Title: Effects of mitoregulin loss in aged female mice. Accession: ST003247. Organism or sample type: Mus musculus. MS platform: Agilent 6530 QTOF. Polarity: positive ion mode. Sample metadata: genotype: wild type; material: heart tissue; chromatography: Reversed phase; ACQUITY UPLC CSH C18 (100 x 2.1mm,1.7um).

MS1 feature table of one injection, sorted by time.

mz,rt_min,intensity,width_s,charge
774.604,9.67,5.3e3,8,1
1261.099,9.67,3.8e3,5,1
1240.102,9.67,1.6e3,6,-
816.693,9.68,8.9e3,6,1
796.588,9.68,1.8e3,9,-
1237.101,9.69,9.8e3,6,1
832.660,9.69,7.1e3,7,1
837.667,9.69,2.4e3,7,-
576.571,9.71,7.6e3,7,1
1210.135,9.71,5.4e3,4,1
632.537,9.71,5.3e3,6,-
810.649,9.71,4.7e3,4,1
681.687,9.72,2.0e4,7,1
695.702,9.72,1.2e4,7,1
667.669,9.72,3.9e3,7,-
600.587,9.72,3.6e3,6,1
791.669,9.72,2.2e3,8,-
806.621,9.73,1.2e4,4,1
790.677,9.73,6.2e3,8,-
784.664,9.73,5.6e3,6,1
397.201,9.73,2.4e3,6,1
838.666,9.73,1.7e3,7,-
853.481,9.74,6.7e3,6,1
653.654,9.74,3.4e3,7,1
566.552,9.74,3.1e3,6,1
904.687,9.74,1.9e3,11,-
263.128,9.74,1.7e3,6,-
659.502,9.75,1.5e4,11,1
502.322,9.75,1.7e3,21,1
391.285,9.77,3.0e3,108,1
666.602,9.77,2.3e3,11,-
121.051,9.77,1.8e3,127,-
664.588,9.78,6.5e3,7,1
529.461,9.78,5.4e3,6,1
810.607,9.78,3.8e3,25,-
478.389,9.78,2.1e3,31,1
733.719,9.79,1.5e4,6,1
747.734,9.79,8.6e3,6,1
151.096,9.79,4.9e3,312,-
628.602,9.79,4.0e3,5,1
902.699,9.79,3.9e3,9,1
685.539,9.79,2.7e3,4,-
652.629,9.79,1.9e3,6,-
388.255,9.79,1.9e3,127,-
827.699,9.80,6.2e3,8,1
684.569,9.80,5.3e3,6,-
693.686,9.80,2.5e3,8,1
786.605,9.80,2.0e3,18,-
1314.193,9.80,1.7e3,6,-
707.704,9.81,2.2e4,6,1
721.718,9.82,1.3e4,7,1
526.887,9.82,1.1e4,6,2
1052.763,9.82,9.0e3,6,1
658.554,9.82,7.5e3,7,-
602.587,9.82,6.8e3,6,1
1288.182,9.82,6.5e3,5,-
833.701,9.82,3.0e3,4,-
719.703,9.82,2.8e3,8,-
876.681,9.82,2.3e3,8,1
1246.194,9.82,1.7e3,5,1
826.655,9.82,1.6e3,12,-
1262.168,9.84,7.5e3,5,1
830.653,9.84,3.1e3,11,1
891.655,9.84,2.9e3,8,1
626.606,9.84,2.7e3,9,1
973.563,9.84,1.6e3,6,1
732.471,9.85,6.0e3,11,1
839.643,9.85,2.4e3,6,1
852.675,9.85,1.8e3,10,1
746.609,9.86,7.1e3,6,1
242.284,9.87,2.6e3,97,-
767.538,9.88,3.9e3,5,1
693.542,9.91,2.2e3,6,1
808.603,9.92,2.3e3,7,-
832.613,9.93,1.7e3,5,-
809.617,9.93,1.6e3,9,-
664.589,9.95,7.8e3,6,1
685.513,9.95,5.4e3,6,1
669.543,9.97,1.4e4,4,1
776.653,9.98,1.2e4,9,1
638.655,10.00,3.7e3,6,1
618.582,10.00,2.6e3,8,1
681.510,10.00,2.2e3,4,-
631.556,10.01,3.8e3,5,1
666.683,10.01,3.2e3,6,1
1208.172,10.01,1.7e3,5,1
668.477,10.03,6.7e3,6,2
669.978,10.03,2.4e3,6,1
878.701,10.04,1.7e3,11,1
241.221,10.06,1.9e3,31,-
187.060,10.06,1.6e3,16,-
211.193,10.07,2.9e3,33,1
305.157,10.07,2.5e3,26,-
685.438,10.07,2.2e3,22,1
677.549,10.08,2.5e3,6,-
672.587,10.10,1.7e3,9,-
261.131,10.11,6.9e3,48,-
217.105,10.11,6.0e3,51,-
758.597,10.11,2.3e3,13,1
413.267,10.11,1.8e3,37,-
